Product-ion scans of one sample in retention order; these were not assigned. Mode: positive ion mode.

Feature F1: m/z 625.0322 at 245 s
622.0284|1.000,623.0303|0.329,540.0038|0.128,477.9878|0.061
558.0150|0.043,475.9899|0.037,541.0082|0.033,393.9694|0.031

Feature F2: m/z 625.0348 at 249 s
622.0286|1.000,623.0309|0.302,540.0049|0.137,477.9882|0.054
558.0161|0.052,393.9695|0.037,475.9917|0.035,455.9854|0.033
541.0088|0.031

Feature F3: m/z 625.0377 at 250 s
622.0279|1.000,623.0306|0.348,540.0035|0.149,477.9871|0.066
558.0137|0.050,475.9919|0.045,393.9708|0.037,541.0068|0.036

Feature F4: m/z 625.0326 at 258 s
622.0286|1.000,623.0304|0.349,540.0040|0.169,477.9880|0.069
558.0154|0.054,393.9698|0.046,541.0064|0.042,475.9935|0.037
455.9847|0.031

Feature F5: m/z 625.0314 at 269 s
622.0282|1.000,623.0303|0.384,540.0043|0.160,477.9879|0.067
393.9707|0.053,558.0148|0.052,541.0071|0.039,475.9934|0.036
413.9771|0.036,455.9843|0.035,331.9517|0.030

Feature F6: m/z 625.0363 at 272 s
622.0281|1.000,623.0298|0.347,540.0053|0.148,477.9882|0.058
558.0144|0.047,541.0075|0.044,393.9696|0.041,475.9920|0.035
455.9860|0.032

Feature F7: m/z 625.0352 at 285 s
622.0283|1.000,623.0307|0.296,540.0034|0.131,393.9694|0.049
477.9876|0.049,558.0125|0.043,541.0063|0.038,475.9908|0.033

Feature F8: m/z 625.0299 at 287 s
622.0281|1.000,623.0306|0.334,540.0038|0.143,477.9882|0.053
558.0154|0.046,475.9908|0.036,393.9688|0.035,541.0073|0.034
331.9532|0.030

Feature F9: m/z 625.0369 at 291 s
622.0283|1.000,623.0306|0.366,540.0035|0.145,477.9880|0.068
558.0148|0.049,393.9690|0.044,455.9858|0.040,475.9925|0.038
541.0067|0.035,331.9517|0.032

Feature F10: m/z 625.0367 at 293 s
622.0273|1.000,623.0304|0.413,540.0040|0.160,477.9893|0.065
558.0139|0.064,475.9924|0.046,393.9690|0.046,541.0052|0.044
455.9839|0.037,331.9522|0.034,415.9724|0.031

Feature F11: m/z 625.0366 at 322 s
622.0284|1.000,623.0315|0.348,540.0055|0.142,477.9875|0.068
558.0124|0.050,455.9856|0.039,541.0065|0.039,475.9898|0.038
393.9699|0.036,413.9765|0.031

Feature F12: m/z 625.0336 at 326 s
622.0283|1.000,623.0303|0.396,540.0048|0.157,477.9878|0.061
541.0077|0.050,558.0130|0.049,393.9701|0.046,475.9918|0.040
455.9862|0.037,415.9722|0.033

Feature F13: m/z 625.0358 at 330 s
622.0286|1.000,623.0315|0.329,540.0046|0.132,477.9872|0.066
558.0155|0.054,541.0080|0.044,475.9919|0.034,393.9701|0.030

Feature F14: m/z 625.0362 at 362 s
622.0285|1.000,623.0315|0.376,540.0034|0.172,477.9877|0.055
475.9939|0.049,558.0151|0.044,541.0067|0.041,455.9871|0.033
393.9709|0.033,415.9714|0.032

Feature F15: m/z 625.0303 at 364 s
622.0281|1.000,623.0312|0.331,540.0037|0.161,477.9875|0.061
558.0140|0.042,393.9690|0.038,475.9947|0.034,541.0089|0.033

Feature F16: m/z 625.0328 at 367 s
622.0285|1.000,623.0314|0.341,540.0043|0.162,477.9882|0.063
558.0143|0.045,475.9922|0.041,541.0068|0.041,393.9717|0.036
455.9865|0.032,415.9730|0.032

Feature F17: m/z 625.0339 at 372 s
622.0283|1.000,623.0305|0.353,540.0047|0.150,477.9886|0.064
558.0150|0.057,541.0084|0.042,475.9929|0.039,455.9860|0.039
331.9522|0.035,393.9696|0.033,413.9771|0.032

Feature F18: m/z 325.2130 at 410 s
325.2108|1.000,223.0780|0.192,323.1961|0.158,237.1120|0.138
84.9598|0.132,197.8960|0.132,135.1133|0.131,97.9875|0.123
323.1604|0.122,138.0683|0.114,184.9772|0.107,270.2251|0.105
150.1347|0.103,276.1685|0.103,172.9725|0.102,307.2278|0.102
178.0575|0.098,285.1727|0.098,178.0787|0.094,206.1252|0.093
163.1505|0.091,243.0128|0.085

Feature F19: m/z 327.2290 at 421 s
327.2261|1.000,307.2238|0.132,325.2127|0.122,115.9648|0.081
129.0779|0.080,270.1793|0.080,226.0507|0.076,238.1200|0.075
109.0990|0.074,262.1469|0.073,149.0164|0.072,124.1197|0.071
49.0629|0.065,152.8970|0.065,304.0823|0.065,155.1071|0.064
241.0820|0.064,271.1244|0.064,117.0698|0.061,171.0771|0.061
223.1106|0.061,325.2531|0.061

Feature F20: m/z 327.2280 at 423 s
327.2274|1.000,91.0529|0.116,155.0255|0.069,325.2088|0.062
136.9680|0.057,265.1259|0.052,204.8374|0.048,188.1647|0.046
211.0515|0.045,119.1003|0.044,123.1120|0.044,270.1140|0.044
325.2854|0.044,95.0912|0.043,247.1702|0.043,198.0051|0.042
236.8244|0.041,189.9466|0.039,135.1143|0.038,156.8897|0.038
204.1836|0.038,222.1112|0.038

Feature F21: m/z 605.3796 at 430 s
327.2280|1.000,301.1415|0.433,325.2131|0.403,328.2316|0.293
329.2001|0.141,302.1448|0.136,368.2542|0.135,327.1863|0.119
228.1386|0.091,307.2267|0.091,325.1671|0.091,468.9924|0.089
142.9501|0.088,331.2240|0.087,477.7021|0.087,211.0914|0.084
526.0026|0.081,112.9917|0.076,229.0401|0.075,348.2520|0.075
321.2007|0.073,335.1389|0.073

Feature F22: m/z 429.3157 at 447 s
429.3194|1.000,86.0995|0.162,191.1182|0.153,319.1805|0.147
243.1120|0.133,169.0474|0.130,328.2102|0.128,103.0732|0.126
312.1948|0.126,171.0772|0.124,183.0654|0.120,427.2086|0.120
389.2188|0.118,155.0082|0.116,216.0185|0.110,140.9773|0.106
193.0439|0.106,226.0687|0.106,237.9361|0.104,353.1656|0.103
110.0676|0.101,135.0463|0.101

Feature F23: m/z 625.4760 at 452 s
622.0281|1.000,623.0309|0.502,540.0044|0.127,327.2286|0.111
541.0060|0.068,477.9906|0.060,475.9908|0.060,393.9708|0.051
558.0170|0.037,455.9904|0.037,478.9875|0.031

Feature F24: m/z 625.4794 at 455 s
622.0287|1.000,623.0314|0.541,540.0054|0.174,327.2277|0.106
541.0081|0.067,558.0118|0.064,475.9917|0.057,393.9711|0.055
477.9895|0.055,455.9827|0.043,351.9580|0.033,415.9689|0.031

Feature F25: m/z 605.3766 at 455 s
327.2290|1.000,328.2319|0.365,301.1428|0.102,321.2396|0.086
325.2071|0.078,99.0786|0.072,272.8880|0.065,287.2373|0.064
339.1571|0.063,350.2764|0.063,223.0067|0.055,289.1506|0.054
322.2487|0.052,220.9809|0.050,333.2564|0.050,407.1657|0.050
150.1346|0.048,189.9246|0.048,303.2233|0.047,416.0173|0.047
211.0977|0.046,279.1194|0.046

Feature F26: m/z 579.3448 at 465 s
579.3477|1.000,301.1379|0.267,327.2242|0.202,302.1478|0.197
576.4143|0.190,311.0332|0.139,184.8825|0.129,289.2183|0.111
303.1472|0.109,305.2932|0.099,124.1197|0.097,351.1810|0.097
458.1306|0.096,329.1975|0.094,438.1902|0.094,272.9767|0.092
273.2140|0.092,322.2463|0.092,175.9550|0.091,252.0093|0.089
540.3129|0.089,373.2257|0.088

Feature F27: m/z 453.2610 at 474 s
453.2599|1.000,395.2063|0.087,139.0534|0.077,360.3289|0.073
181.1449|0.072,317.1772|0.072,123.1208|0.071,322.1633|0.066
222.1498|0.065,406.2640|0.064,142.0698|0.063,389.3560|0.062
416.3136|0.061,165.0891|0.060,253.9380|0.060,284.2102|0.060
381.2289|0.059,409.2717|0.059,171.8190|0.057,277.2133|0.056
192.1088|0.055,275.1454|0.055

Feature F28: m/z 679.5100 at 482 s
351.2495|1.000,352.2532|0.207,305.2441|0.148,353.2544|0.070
349.2690|0.041,349.2320|0.033

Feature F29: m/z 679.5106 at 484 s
351.2500|1.000,352.2540|0.260,305.2431|0.173,349.2729|0.062
353.2573|0.051,677.4793|0.033

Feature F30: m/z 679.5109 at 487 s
351.2496|1.000,352.2531|0.233,353.2637|0.168,305.2457|0.128
350.2668|0.070,327.2260|0.044,306.2502|0.038,349.2740|0.037
354.2602|0.035,353.1757|0.032,349.2385|0.031

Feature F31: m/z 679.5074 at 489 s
351.2495|1.000,352.2566|0.544,305.2435|0.210,353.2580|0.181
148.9850|0.141,411.9612|0.127,304.2508|0.125,375.2718|0.118
213.0373|0.116,352.2177|0.116,326.1430|0.114,345.2208|0.112
163.1125|0.110,181.0968|0.110,354.2537|0.109,354.9184|0.109
375.2333|0.109,263.0716|0.107,329.9629|0.107,321.2436|0.105
411.1426|0.105,365.1332|0.103

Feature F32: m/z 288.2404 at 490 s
121.1004|1.000,159.1166|0.899,217.1583|0.803,231.1754|0.793
288.2378|0.778,201.1641|0.678,119.0862|0.639,123.1181|0.615
147.1236|0.606,229.2007|0.577,157.0972|0.562,148.1200|0.524
143.0847|0.509,147.0792|0.509,187.1128|0.505,215.1749|0.505
185.1364|0.490,161.0943|0.486,107.0863|0.471,133.0993|0.466
135.0782|0.461,269.2228|0.433

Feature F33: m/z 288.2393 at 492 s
288.2423|1.000,213.1667|0.849,147.1162|0.830,95.0847|0.820
133.1005|0.572,109.0980|0.565,217.1579|0.554,135.0798|0.500
123.1144|0.482,107.0865|0.475,162.0935|0.475,171.1223|0.446
161.1310|0.435,229.1913|0.435,159.1183|0.421,147.0825|0.406
158.1122|0.406,105.0677|0.392,151.1111|0.385,229.1514|0.356
175.1525|0.352,173.1333|0.349

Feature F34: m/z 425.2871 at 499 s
425.2866|1.000,107.0975|0.175,171.0047|0.167,171.9962|0.155
162.0885|0.153,127.0826|0.151,190.8985|0.151,189.1230|0.143
423.2083|0.143,184.8908|0.141,185.0164|0.131,127.1104|0.127
182.9983|0.121,213.0518|0.121,288.1648|0.121,317.2410|0.121
384.2039|0.121,148.9704|0.119,156.9621|0.119,315.1521|0.119
198.9097|0.117,201.0234|0.117

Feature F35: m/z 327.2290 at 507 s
327.2298|1.000,135.1183|0.194,131.1086|0.142,310.0596|0.128
212.1330|0.112,295.2054|0.112,111.1149|0.110,121.1044|0.110
95.0844|0.108,151.1447|0.100,148.0716|0.099,201.1248|0.099
147.1167|0.095,153.1479|0.094,187.8758|0.092,220.8599|0.092
142.1220|0.089,267.2144|0.089,46.0517|0.087,171.0200|0.087
111.0918|0.084,227.8775|0.083

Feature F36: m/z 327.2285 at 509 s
327.2287|1.000,284.2945|0.205,325.2089|0.166,97.0688|0.158
103.0773|0.151,125.9847|0.140,255.2701|0.139,97.1002|0.137
192.8755|0.126,177.1648|0.124,149.1354|0.120,269.2133|0.115
183.1193|0.113,210.1027|0.113,248.1400|0.113,209.1127|0.112
123.1177|0.110,112.0850|0.108,194.1034|0.106,133.1013|0.104
300.0957|0.104,197.1335|0.101

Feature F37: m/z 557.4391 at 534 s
557.4357|1.000,158.9704|0.099,197.1304|0.094,233.9121|0.092
118.9570|0.088,206.0795|0.088,231.1113|0.079,539.3196|0.079
485.3348|0.078,327.2239|0.077,473.8214|0.077,123.9381|0.075
327.1988|0.075,309.2303|0.074,315.2822|0.074,301.2224|0.073
305.1507|0.070,344.1169|0.070,555.2599|0.067,282.1194|0.066
467.1815|0.066,213.0138|0.063

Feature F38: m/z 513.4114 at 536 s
513.4114|1.000,283.2623|0.062,511.5029|0.056,107.9693|0.042
331.2202|0.041,163.1021|0.040,327.2291|0.038,272.9175|0.036
170.9705|0.036,233.1573|0.035,184.8933|0.035,355.3278|0.034
235.1113|0.033,367.1067|0.033,402.0478|0.033,476.3199|0.032
211.1448|0.031,228.2285|0.031,97.1098|0.031,169.0706|0.030
225.0177|0.030,301.2190|0.030

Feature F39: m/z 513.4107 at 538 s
513.4088|1.000,256.2701|0.059,254.9270|0.055,302.8496|0.051
184.8890|0.048,239.2470|0.043,310.8054|0.043,335.1861|0.043
269.1348|0.040,253.1079|0.039,112.0744|0.038,257.2732|0.038
179.1173|0.037,295.0721|0.037,469.3321|0.035,193.1515|0.035
296.9462|0.035,403.3323|0.035,407.2580|0.035,171.1785|0.034
134.1055|0.033,150.0640|0.033

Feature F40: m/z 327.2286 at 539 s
327.2274|1.000,210.8811|0.129,81.0698|0.093,325.2153|0.093
173.1293|0.087,96.0900|0.085,85.1027|0.079,95.0873|0.079
160.0777|0.079,196.1299|0.079,283.1989|0.077,209.1298|0.076
233.8949|0.076,296.2067|0.076,245.8749|0.075,251.1737|0.075
161.1281|0.073,181.0912|0.073,282.2731|0.072,200.2011|0.071
294.1372|0.071,133.1014|0.070

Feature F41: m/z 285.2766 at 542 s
269.2237|1.000,213.1621|0.779,187.1455|0.712,157.1024|0.706
121.0649|0.660,107.0835|0.639,109.1013|0.583,245.2239|0.521
135.1123|0.516,143.0915|0.505,119.0928|0.474,105.0699|0.464
79.0529|0.459,81.0662|0.443,163.1188|0.438,135.0784|0.412
220.8775|0.407,186.0953|0.402,147.1203|0.392,145.0970|0.371
233.8954|0.371,121.1044|0.361

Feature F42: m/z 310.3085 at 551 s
310.3087|1.000,142.1218|0.118,210.8983|0.095,121.1083|0.092
256.2621|0.091,280.1064|0.086,139.0837|0.084,185.0958|0.083
138.0620|0.082,166.0422|0.082,93.0705|0.079,207.1166|0.077
300.6878|0.071,181.0805|0.070,189.1282|0.070,193.1293|0.070
173.1266|0.069,151.1079|0.068,171.1524|0.068,109.1020|0.065
161.1356|0.065,173.0952|0.064

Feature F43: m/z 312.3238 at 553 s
312.3248|1.000,310.3097|0.344,116.1029|0.214,149.0274|0.095
91.0569|0.087,93.0340|0.082,169.1428|0.077,114.0929|0.074
222.1819|0.074,97.0784|0.073,109.1007|0.072,271.1632|0.070
95.0833|0.068,266.2140|0.068,185.1418|0.066,206.9791|0.065
231.0899|0.065,119.0849|0.064,135.1108|0.064,175.0751|0.064
253.1209|0.064,111.1146|0.063

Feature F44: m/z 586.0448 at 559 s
558.0113|1.000,586.0405|0.336,475.9985|0.288,559.0111|0.195
413.9769|0.176,321.2498|0.153,163.0739|0.151,166.0906|0.147
444.7253|0.130,247.0886|0.128,331.9523|0.126,393.9646|0.124
373.9702|0.119,455.9865|0.119,239.2096|0.117,269.1961|0.117
426.4437|0.115,263.8903|0.112,345.2050|0.107,336.7812|0.105
353.9571|0.105,325.1341|0.103

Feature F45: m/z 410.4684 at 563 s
410.4674|1.000,301.1378|0.123,278.0737|0.090,113.1394|0.086
176.9738|0.083,253.1776|0.077,319.1512|0.076,95.0851|0.072
272.0606|0.070,251.2363|0.068,249.0921|0.066,243.1733|0.065
249.1737|0.064,254.0070|0.064,281.2616|0.064,371.1886|0.064
242.2973|0.063,371.2537|0.063,171.1027|0.061,235.1992|0.061
288.1437|0.061,152.9876|0.060

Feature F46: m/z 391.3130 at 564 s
149.0232|1.000,150.0264|0.161,167.0357|0.077,301.2012|0.069
151.0331|0.068,149.0500|0.062,389.2432|0.061,137.1345|0.061
303.2296|0.052,368.1847|0.052,134.0959|0.051,245.9991|0.048
151.1451|0.048,353.2918|0.048,101.0568|0.047,226.1279|0.046
378.2184|0.046,226.0951|0.045,319.1512|0.044,195.1731|0.043
95.0832|0.042,122.0356|0.042

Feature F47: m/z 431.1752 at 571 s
431.1775|1.000,416.1435|0.078,415.1458|0.042,267.1154|0.031
159.1257|0.030,178.9989|0.030,417.1580|0.029,212.9961|0.027
401.1335|0.026,391.2662|0.024,259.1811|0.022,161.1329|0.021
385.3197|0.021,137.8812|0.020,170.0255|0.020,274.1664|0.020
317.2048|0.020,109.0987|0.019,229.1240|0.019,229.1871|0.019
363.3378|0.019,243.1827|0.019

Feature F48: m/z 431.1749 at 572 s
431.1765|1.000,179.0036|0.166,415.1604|0.152,107.0854|0.127
417.2419|0.120,133.0714|0.101,121.1072|0.100,175.1120|0.097
109.1039|0.096,121.0670|0.096,191.1453|0.096,394.1905|0.096
245.2197|0.094,202.1659|0.091,159.0806|0.090,165.0957|0.089
210.9905|0.089,118.0805|0.087,415.4003|0.087,132.0987|0.086
125.0647|0.084,164.9757|0.083

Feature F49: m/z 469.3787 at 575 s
469.3828|1.000,466.5282|0.154,413.8101|0.095,95.0891|0.087
179.0452|0.073,122.9839|0.069,233.1239|0.067,124.1284|0.064
165.0970|0.061,225.0414|0.061,153.0910|0.060,189.0023|0.060
174.0405|0.059,109.1017|0.058,163.9051|0.058,267.0677|0.058
159.0681|0.057,107.0911|0.056,205.0761|0.056,354.1481|0.056
209.1237|0.055,225.0622|0.054

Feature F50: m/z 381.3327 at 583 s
381.3316|1.000,111.1141|0.227,97.0647|0.177,126.9680|0.154
379.1972|0.149,379.2491|0.147,181.1541|0.145,97.1021|0.143
156.1410|0.143,215.1075|0.141,325.1092|0.141,123.0941|0.139
153.1254|0.139,363.2167|0.139,81.0679|0.136,240.1669|0.136
289.3091|0.136,120.0848|0.132,93.0724|0.130,101.0709|0.128
186.2253|0.128,364.2479|0.125

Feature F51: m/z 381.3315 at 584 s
381.3314|1.000,340.3548|0.204,109.0991|0.146,198.1418|0.120
379.2494|0.118,95.0855|0.117,250.1820|0.117,93.0705|0.115
111.0853|0.114,191.1810|0.110,197.0883|0.107,256.2677|0.107
353.1163|0.104,136.1177|0.101,230.1631|0.101,232.7881|0.100
257.2391|0.100,167.1041|0.098,340.2263|0.098,211.0916|0.097
221.1904|0.097,267.1780|0.097

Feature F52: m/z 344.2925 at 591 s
344.2932|1.000,105.0323|0.158,103.0589|0.143,91.0564|0.118
328.2669|0.118,284.2062|0.113,151.1175|0.107,95.0910|0.106
341.1986|0.106,159.1181|0.101,215.1162|0.101,135.1163|0.098
233.1188|0.098,165.1416|0.094,188.0334|0.092,283.2319|0.092
165.1237|0.091,179.1462|0.091,85.0989|0.088,226.1279|0.088
227.1544|0.088,245.1787|0.086

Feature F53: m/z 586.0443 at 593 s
558.0109|1.000,586.0481|0.411,559.0138|0.215,455.9964|0.211
392.0307|0.194,82.9435|0.156,411.9794|0.152,210.9732|0.145
171.1158|0.139,211.1407|0.139,114.0971|0.137,391.9875|0.137
309.9434|0.135,84.0442|0.129,175.0161|0.127,330.9737|0.125
386.1701|0.125,331.9606|0.120,177.1264|0.116,270.9864|0.116
287.9332|0.116,512.2114|0.116

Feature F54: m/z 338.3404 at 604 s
338.3404|1.000,135.1142|0.244,125.0945|0.214,99.0494|0.152
91.0697|0.139,128.1399|0.139,86.0662|0.137,167.1489|0.137
99.0665|0.135,109.1019|0.133,215.1783|0.132,296.3340|0.128
105.0706|0.122,83.0830|0.120,94.0742|0.115,166.1240|0.115
213.1383|0.115,221.1402|0.115,150.0272|0.113,279.8434|0.113
187.8808|0.109,124.1074|0.107

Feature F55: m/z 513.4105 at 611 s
513.4094|1.000,469.3766|0.101,343.2314|0.093,381.8092|0.091
398.8020|0.089,233.1859|0.088,394.1870|0.086,181.9615|0.085
397.7944|0.085,318.7986|0.081,469.3179|0.081,408.7851|0.079
247.2137|0.074,273.1079|0.074,201.1161|0.073,263.8067|0.073
157.1686|0.071,175.0253|0.070,109.0978|0.069,363.7665|0.069
422.2065|0.069,121.0999|0.068

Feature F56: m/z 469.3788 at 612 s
469.3836|1.000,466.5233|0.130,104.9687|0.091,287.1718|0.089
193.1293|0.073,430.3788|0.073,123.1152|0.065,237.0659|0.064
194.0448|0.062,165.0892|0.062,251.1296|0.060,274.1602|0.060
424.2266|0.059,467.3845|0.058,278.0410|0.057,368.3378|0.057
187.0102|0.055,242.1334|0.055,467.2675|0.055,267.1167|0.053
253.0895|0.050,427.1425|0.049

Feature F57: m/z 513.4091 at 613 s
513.4111|1.000,469.3717|0.087,381.7970|0.081,318.7971|0.078
426.7999|0.077,469.3236|0.073,319.8019|0.071,511.3848|0.071
147.1159|0.069,289.7863|0.064,381.1471|0.061,149.0770|0.060
427.7948|0.060,310.8368|0.058,363.7901|0.057,102.0947|0.057
123.0788|0.057,232.7854|0.057,215.1748|0.055,470.3180|0.055
149.1376|0.054,203.1764|0.053

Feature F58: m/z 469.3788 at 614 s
469.3818|1.000,467.3148|0.156,165.0882|0.104,287.1714|0.099
301.1377|0.091,467.3605|0.082,466.5302|0.074,114.0939|0.073
101.0730|0.065,217.1504|0.062,329.1637|0.060,365.2163|0.060
104.9707|0.059,233.1374|0.059,268.1345|0.057,178.1289|0.056
202.7800|0.056,164.0835|0.053,426.2433|0.052,437.3499|0.051
137.0959|0.050,277.3057|0.050

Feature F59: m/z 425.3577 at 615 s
425.3594|1.000,422.3236|0.116,169.0448|0.113,249.2526|0.108
109.1041|0.105,289.2520|0.101,258.1330|0.093,162.9068|0.089
138.9994|0.088,120.0740|0.086,201.1754|0.082,319.1447|0.082
423.3241|0.082,121.0999|0.081,206.1566|0.081,180.0069|0.080
139.0603|0.078,185.1150|0.078,198.0889|0.078,156.1710|0.077
211.1410|0.077,312.1770|0.077

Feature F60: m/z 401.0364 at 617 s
399.2589|1.000,272.1628|0.850,399.3068|0.817,283.1722|0.650
275.9636|0.633,105.0685|0.600,121.1021|0.583,367.7888|0.558
386.3494|0.558,360.1816|0.550,84.0480|0.542,116.9705|0.533
190.9006|0.533,151.1495|0.517,172.1341|0.517,189.1229|0.517
217.1094|0.517,128.0681|0.508,133.9720|0.508,159.0733|0.508
171.1369|0.508,218.1328|0.500

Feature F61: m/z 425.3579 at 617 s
425.3588|1.000,423.4283|0.094,95.0892|0.088,175.1149|0.085
143.0000|0.082,199.2005|0.079,113.0593|0.078,201.1614|0.076
237.0905|0.076,133.0877|0.075,268.0695|0.073,422.3047|0.071
201.1275|0.070,175.0570|0.068,188.0855|0.068,203.1425|0.068
211.9795|0.068,284.1296|0.068,341.1478|0.068,111.0771|0.067
173.0101|0.067,185.0285|0.067

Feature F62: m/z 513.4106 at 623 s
513.4088|1.000,363.7880|0.150,256.2642|0.112,147.0815|0.109
132.1080|0.084,87.0575|0.083,469.3759|0.076,283.2552|0.071
199.1506|0.063,470.3783|0.062,471.1513|0.062,139.0556|0.056
381.7995|0.056,194.1583|0.055,265.2649|0.055,298.8914|0.054
341.1698|0.054,287.1732|0.053,349.2319|0.053,209.8317|0.052
489.8119|0.052,274.7991|0.052

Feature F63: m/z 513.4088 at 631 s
513.4089|1.000,256.2552|0.151,363.7871|0.140,334.8158|0.124
121.0191|0.116,469.3757|0.115,288.1781|0.111,337.8224|0.109
471.7787|0.107,371.0250|0.102,271.2029|0.099,283.2581|0.098
470.3708|0.097,318.7971|0.094,469.4272|0.093,259.0920|0.092
287.1714|0.090,217.1505|0.087,181.0993|0.085,327.1451|0.084
471.3959|0.084,274.8025|0.083

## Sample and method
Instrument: maXis
Run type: blank
Dataset: Cave Bacteria Metabolic Profiling
